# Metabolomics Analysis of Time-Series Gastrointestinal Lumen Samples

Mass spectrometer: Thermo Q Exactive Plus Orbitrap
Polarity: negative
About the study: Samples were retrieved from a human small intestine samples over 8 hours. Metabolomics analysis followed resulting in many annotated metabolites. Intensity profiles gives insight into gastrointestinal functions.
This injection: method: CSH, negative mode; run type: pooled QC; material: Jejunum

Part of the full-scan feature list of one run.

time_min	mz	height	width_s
5.15	409.2434	2.2e5	4
5.15	435.3440	2.0e5	3
5.15	256.0819	1.6e5	3
5.15	213.0213	1.5e5	7
5.15	409.4039	1.3e5	4
5.15	290.1752	1.3e5	4
5.15	939.6015	1.2e5	5
5.16	842.5899	7.0e5	4
5.16	368.2459	5.2e5	23
5.16	482.3318	4.6e5	16
5.16	508.3478	3.3e5	17
5.16	156.9419	2.2e5	16
5.16	370.2426	2.2e5	6
5.16	297.1520	1.6e5	4
5.16	1001.6385	1.3e5	3
5.17	215.0034	4.5e5	18
5.17	176.9479	3.6e5	15
5.17	232.9782	2.9e5	19
5.17	394.2616	2.7e5	11
5.17	201.0242	1.2e5	6
5.18	483.3256	5.8e5	4
5.18	135.0343	2.2e5	7
5.18	220.0189	1.7e5	6
5.18	264.0159	1.4e5	2
5.18	142.0395	1.3e5	4
5.18	880.6174	1.3e5	3
5.18	284.9896	1.3e5	3
5.18	405.2665	1.2e5	4
5.19	311.1677	3.2e5	23
5.19	310.9011	2.3e5	20
5.19	447.2170	1.8e5	10
5.19	588.4746	4.8e5	4
5.19	509.3503	1.2e5	8
5.20	126.9997	8.1e5	10
5.20	116.9269	1.4e5	12
5.20	366.9924	1.2e5	3
5.20	287.9104	1.1e5	7
5.21	292.9449	1.4e5	4
5.21	381.0080	1.3e5	6
5.21	233.9230	2.1e5	13
